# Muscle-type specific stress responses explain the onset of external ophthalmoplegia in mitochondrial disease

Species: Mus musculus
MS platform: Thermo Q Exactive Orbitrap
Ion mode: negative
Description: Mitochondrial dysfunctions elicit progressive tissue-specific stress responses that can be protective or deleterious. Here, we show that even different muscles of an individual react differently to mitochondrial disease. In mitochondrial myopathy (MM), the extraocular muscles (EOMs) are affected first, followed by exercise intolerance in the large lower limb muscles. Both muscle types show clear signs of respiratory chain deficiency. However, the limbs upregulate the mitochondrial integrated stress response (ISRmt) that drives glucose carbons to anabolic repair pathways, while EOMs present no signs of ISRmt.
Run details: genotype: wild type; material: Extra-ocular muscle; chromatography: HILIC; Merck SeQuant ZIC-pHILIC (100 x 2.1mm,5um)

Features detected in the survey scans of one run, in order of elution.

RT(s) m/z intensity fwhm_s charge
650 131.059 1.3e6 12 -
650 779.359 1.2e6 8 -
650 145.058 6.3e5 7 -
650 785.414 6.0e5 5 -
650 272.089 3.5e5 7 -
650 359.151 3.0e5 8 -
650 213.078 2.5e5 12 -
651 195.051 2.8e6 13 -
651 654.342 1.5e6 7 1
651 124.044 5.1e5 7 -
651 572.264 4.7e5 5 -
651 115.040 4.5e5 22 -
652 538.270 6.5e5 6 -
652 125.018 5.6e5 17 -
652 89.038 3.9e5 17 -
652 74.025 2.3e5 9 -
653 407.201 2.5e6 9 1
653 60.998 1.9e6 6 -
653 324.094 1.8e6 14 -
653 325.125 9.9e5 9 -
653 669.342 8.5e5 7 -
653 291.131 3.4e5 7 -
653 192.023 2.4e5 7 -
654 276.131 3.3e6 8 1
654 127.051 2.5e6 12 -
654 228.081 6.0e5 15 -
654 270.076 5.5e5 14 -
654 449.109 3.3e5 9 -
656 131.046 3.8e6 12 -
656 108.013 1.0e6 10 -
656 242.055 4.2e5 8 -
656 173.009 3.2e5 16 -
657 87.009 7.6e5 23 -
657 121.041 7.1e5 39 -
657 257.054 3.1e5 8 -
657 59.985 2.3e5 16 -
658 110.986 3.1e6 12 -
658 408.185 6.5e5 9 -
658 146.059 5.4e5 10 -
658 277.115 3.9e5 13 -
658 125.036 3.4e5 9 -
658 113.036 2.9e5 8 -
658 114.056 2.1e5 7 -
659 78.959 1.0e6 12 -
659 243.039 4.5e5 16 -
659 61.012 3.3e5 8 -
660 60.999 9.0e5 8 -
660 271.060 5.6e5 7 -
661 175.061 6.7e5 7 -
661 147.043 3.2e5 9 -
661 124.045 1.5e5 8 -
664 299.056 7.6e5 7 -
665 175.038 6.1e5 13 -
666 114.020 7.9e5 14 -
666 156.030 5.7e5 13 -
666 313.128 3.9e5 10 -
666 58.029 3.2e5 12 -
666 272.054 2.2e5 10 -
666 349.089 2.1e5 5 -
667 130.051 3.2e6 13 -
667 244.059 1.8e6 9 -
667 307.115 2.2e5 9 -
668 91.040 8.0e5 61 -
668 182.059 5.2e5 10 -
669 300.049 7.6e5 12 -
671 171.006 2.1e6 3 -
671 160.062 1.1e6 10 -
672 131.035 2.6e6 10 -
674 191.020 3.6e6 46 -
674 61.006 2.9e6 5 -
674 59.025 2.3e5 8 -
675 78.959 1.9e6 5 -
675 215.052 6.9e5 13 -
675 296.031 3.8e5 7 -
675 114.056 2.6e5 13 -
675 74.994 1.7e5 8 -
676 558.065 1.5e6 10 -
676 397.113 4.4e5 10 -
676 386.062 4.3e5 6 -
676 226.097 3.5e5 10 -
678 209.030 1.5e6 37 -
678 115.004 4.0e5 22 -
678 214.012 3.3e5 9 -
678 72.009 2.8e5 14 -
678 256.023 2.7e5 12 -
678 192.023 2.5e5 20 -
679 102.056 1.2e6 15 -
679 82.979 4.1e5 8 -
680 104.036 2.5e6 12 -
680 304.044 9.7e5 10 -
680 273.038 8.4e5 10 -
680 559.068 3.5e5 9 -
680 59.985 2.6e5 6 -
681 343.020 5.1e6 8 1
681 61.006 2.9e6 8 -
681 244.939 1.1e6 7 -
681 381.044 4.2e5 14 -
682 78.959 2.9e6 10 -
682 310.994 1.3e6 10 -
682 334.971 7.7e5 7 -
682 274.104 3.1e5 7 -
682 170.947 3.1e5 8 -
683 401.026 1.8e6 8 -
683 487.100 1.3e6 12 -
683 158.952 5.2e5 14 -
683 103.015 2.5e5 17 -
685 313.044 3.9e5 6 -
686 302.534 9.9e5 12 -
686 61.043 5.5e5 106 -
686 513.122 5.0e5 10 -
686 211.001 4.6e5 16 -
686 459.031 4.3e5 6 -
686 207.015 3.4e5 38 -
686 128.932 3.2e5 14 -
686 60.968 2.4e5 24 -
687 323.029 2.8e6 12 1
687 606.075 2.7e6 9 1
687 423.091 1.2e6 17 -
687 363.034 5.0e5 19 -
687 166.054 4.8e5 55 -
687 405.011 4.6e5 12 -
687 59.025 2.5e5 20 -
688 74.025 3.6e6 12 -
688 273.001 5.3e5 16 -
688 291.012 4.4e5 21 -
688 285.271 2.2e5 9 -
688 60.011 2.0e5 6 -
689 258.038 7.1e5 9 -
689 210.029 3.9e5 8 -
689 119.023 3.4e5 6 -
690 174.088 4.1e6 12 1
690 250.973 1.3e6 10 -
690 341.005 1.0e6 9 -
690 269.249 3.7e5 21 -
692 129.019 2.6e6 13 -
692 131.083 1.9e6 10 -
692 99.009 1.1e6 13 -
692 165.041 3.4e5 34 -
693 96.970 4.4e6 13 -
693 221.067 1.2e6 22 -
693 317.028 6.5e5 7 -
693 361.018 6.3e5 14 -
693 511.107 6.0e5 12 -
693 114.056 2.5e5 33 -
694 61.006 4.7e6 7 -
694 124.007 3.8e6 5 -
694 338.989 2.2e6 10 -
694 162.049 3.6e5 22 -
694 253.050 2.6e5 9 -
695 60.988 1.2e6 6 -
695 379.029 6.5e5 12 -
695 143.035 5.1e5 22 -
696 341.109 4.8e6 22 1
696 426.022 5.4e5 14 -
696 263.077 4.8e5 19 -
696 119.035 2.5e5 23 -
697 161.046 4.1e6 21 -
697 179.056 1.8e6 23 -
697 166.029 4.9e5 12 -
697 103.041 2.3e5 10 -
699 60.981 4.3e6 5 -
699 101.025 1.1e6 27 -
699 517.037 5.6e5 9 -
699 281.088 5.0e5 21 -
699 86.025 2.1e5 10 -
701 399.010 1.2e6 12 -
701 239.115 6.0e5 10 -
701 429.022 6.0e5 13 -
701 519.054 2.8e5 9 -
702 78.959 8.6e5 7 -
702 310.994 5.7e5 9 -
702 346.866 2.8e5 9 -
703 695.090 4.9e6 9 1
703 267.073 1.6e6 10 -
703 689.159 1.0e6 13 -
703 177.041 3.2e5 19 -
703 231.016 3.1e5 15 -
703 134.047 2.9e5 21 -
704 577.060 1.8e6 8 1
704 230.015 8.0e5 20 -
704 571.129 3.6e5 26 -
704 128.035 3.2e5 16 -
705 459.031 1.7e6 10 1
705 239.034 8.1e5 12 -
705 421.039 6.8e5 12 -
705 231.028 2.0e5 10 -
705 77.235 1.6e5 6 -
707 140.012 4.4e6 5 -
708 145.014 1.2e6 12 -
708 138.980 3.7e5 13 -
709 103.004 4.1e6 6 -
709 488.059 6.8e5 9 -
709 439.050 5.3e5 13 -
709 213.078 3.1e5 48 -
709 91.649 2.1e5 23 -
710 370.031 2.4e5 9 -
711 322.045 8.2e5 11 -
711 129.092 2.1e5 11 -
712 61.006 2.5e6 6 -
712 193.035 3.7e5 15 -
712 237.124 2.4e5 8 -
714 59.014 2.0e6 189 -
714 489.041 4.1e5 9 -
715 94.981 1.3e6 224 -
715 154.062 1.0e6 44 -
715 135.066 9.9e5 196 -
715 229.017 2.6e5 11 -
716 333.059 2.2e6 9 -
716 78.959 1.4e6 14 -
718 115.004 3.5e6 5 -
721 445.017 8.8e5 12 -
722 237.989 5.7e5 11 -
723 133.009 1.8e6 12 -
723 133.055 1.1e6 12 -
723 326.989 7.1e5 9 -
725 176.936 4.3e6 26 -
725 78.959 3.9e6 9 -
725 445.053 8.2e5 14 -
725 275.021 8.2e5 7 -
725 72.993 5.1e5 13 -
728 357.000 2.6e6 15 -
728 133.010 2.1e6 13 -
728 132.973 1.0e6 11 -
728 133.007 6.7e5 11 -
728 91.040 6.5e5 141 -
728 387.010 4.7e5 11 -
728 133.023 3.8e5 7 -
728 383.120 2.8e5 15 -
728 96.995 2.6e5 21 -
729 71.014 2.6e6 13 -
729 230.991 1.4e6 13 -
729 289.033 1.4e6 12 -
729 133.021 8.2e5 15 -
729 454.976 6.7e5 7 -
729 602.143 4.7e5 9 -
729 699.118 4.6e5 14 -
729 443.141 3.6e5 19 -
729 152.927 3.3e5 24 -
730 78.959 4.8e6 5 -
730 60.997 1.4e6 8 -
731 503.162 4.0e6 20 1
731 87.009 6.5e5 33 -
731 535.037 2.8e5 13 -
732 98.974 4.4e5 31 -
732 96.996 2.6e5 6 -
734 601.139 1.8e6 15 -
734 59.025 2.7e5 19 -
735 61.006 4.8e6 5 -
735 425.081 1.1e6 12 -
736 60.996 1.7e6 4 -
736 565.049 7.2e5 13 -
736 60.010 6.3e5 11 -
736 505.167 3.1e5 14 -
736 96.945 3.0e5 22 -
737 60.990 2.8e6 7 -
737 112.938 2.7e5 20 -
740 390.900 4.1e5 22 -
740 156.013 4.0e5 105 -
740 289.115 3.7e5 7 -
740 304.992 3.0e5 9 -
741 60.021 2.6e5 84 -
742 292.923 2.7e6 25 -
742 60.988 2.0e6 9 -
742 254.913 3.0e5 8 -
743 207.015 3.8e6 14 -
743 460.028 3.9e5 9 -
744 174.947 4.3e5 24 -
745 277.033 1.7e6 11 -
745 272.000 5.9e5 9 -
745 240.072 2.0e5 7 -
747 60.981 4.5e6 5 -
747 60.980 1.7e6 6 -
747 299.015 4.1e5 12 -
748 180.522 4.7e5 11 -
748 133.017 3.3e5 9 -
748 103.015 1.9e5 20 -
749 362.051 3.1e6 12 1
750 391.981 5.5e5 13 -
751 390.979 9.6e5 12 -
751 129.056 7.8e5 79 -
751 275.088 4.6e5 12 -
751 535.084 4.2e5 17 -
753 151.038 3.0e6 11 2
753 285.073 2.5e6 12 1
753 665.216 2.1e6 18 1
753 563.114 1.1e6 9 1
753 519.052 7.6e5 9 -
753 199.001 2.7e5 6 -
753 146.046 2.6e5 14 -
754 392.982 1.2e6 12 -
754 130.033 8.4e5 13 -
754 394.985 8.1e5 13 -
755 489.076 8.5e5 11 -
755 171.139 2.7e5 5 -
757 91.649 1.8e5 35 -
758 203.104 4.8e5 12 -
760 78.959 1.4e6 17 -
761 611.147 3.3e6 11 1
761 305.069 1.8e6 11 2
762 61.005 4.5e6 5 -
763 128.035 3.5e5 50 -
763 237.124 2.3e5 20 -
766 100.986 7.8e5 32 -
767 60.981 5.1e6 6 -
767 254.981 6.7e5 15 -
767 134.018 2.2e5 11 -
767 164.072 2.2e5 11 -
767 129.092 2.1e5 20 -
768 60.988 1.2e6 14 -
769 209.030 1.6e6 31 -
769 165.041 9.5e5 21 -
769 56.996 3.9e5 40 -
769 74.994 2.7e5 25 -
769 118.999 2.6e5 21 -
769 282.962 2.4e5 9 -
770 184.986 2.3e6 20 -
770 90.972 5.2e5 45 -
770 80.012 2.8e5 20 -
770 98.967 2.4e5 11 -
770 114.056 1.4e5 11 -
771 103.040 2.7e5 12 -
773 395.024 3.3e5 19 -
774 103.015 2.8e5 17 -
774 60.021 2.6e5 20 -
775 168.981 3.5e5 13 -
777 73.030 2.5e5 12 -
780 78.959 1.1e6 19 -
781 166.975 2.0e6 12 -
781 377.013 4.1e5 10 -
781 352.968 3.6e5 10 -
782 336.016 9.6e5 11 -
782 334.958 4.6e5 7 -
782 347.040 3.6e5 23 -
782 213.078 2.6e5 20 -
782 59.985 2.6e5 16 -
782 61.031 2.3e5 7 -
787 80.975 2.7e5 36 -
788 88.988 2.4e6 13 -
788 84.009 9.1e5 146 -
788 264.942 6.2e5 11 -
791 138.971 8.1e5 13 -
791 282.953 6.8e5 13 -
791 61.044 6.2e5 37 -
791 494.156 1.8e5 8 -
792 216.910 3.6e5 10 -
792 74.025 2.7e5 18 -
792 87.045 2.4e5 12 -
792 98.967 2.1e5 10 -
793 98.956 4.2e5 13 -
794 173.009 5.0e6 12 1
795 129.019 1.9e6 14 -
797 194.937 7.5e5 14 -
797 196.923 7.5e5 8 -
797 85.030 5.8e5 23 -
798 288.987 4.8e5 10 -
799 111.009 3.8e5 19 -
801 59.025 1.9e5 14 -
803 230.530 5.8e5 8 -
804 462.067 3.2e5 11 -
804 103.015 2.7e5 16 -
805 60.989 1.5e6 23 -
805 205.035 2.2e5 7 -
806 60.991 4.9e6 6 -
807 237.124 2.9e5 26 -
808 60.981 4.3e6 5 -
811 194.946 6.5e5 8 -
811 129.092 1.6e5 10 -
814 91.649 1.9e5 7 -
817 199.170 2.7e5 7 -
818 74.025 2.5e5 29 -
819 121.030 6.3e5 55 -
824 191.026 2.1e5 14 -
826 179.056 2.7e5 24 -
828 60.981 1.4e6 7 -
828 59.985 2.9e5 49 -
831 56.996 2.4e5 16 -
832 139.976 1.9e5 24 -
835 73.030 2.2e5 16 -
836 84.009 8.9e5 156 -
836 237.124 2.7e5 41 -
837 96.970 4.2e6 18 -
840 152.927 2.6e5 24 -
840 134.961 1.5e5 11 -
841 61.006 1.8e6 5 -
841 112.052 1.6e6 332 -
841 60.988 1.3e6 16 -
841 103.015 1.8e5 18 -
842 60.998 1.0e6 7 -
842 61.031 3.0e5 65 -
843 60.988 1.6e6 6 -
844 338.989 6.0e5 24 -
847 213.079 1.9e5 16 -
851 101.025 3.0e5 21 -
853 147.030 3.0e5 29 -
853 71.014 1.8e5 12 -
856 91.022 1.2e6 255 -
856 60.021 2.4e5 18 -
856 165.041 2.1e5 7 -
857 128.035 2.2e5 52 -
859 60.988 1.0e6 10 -
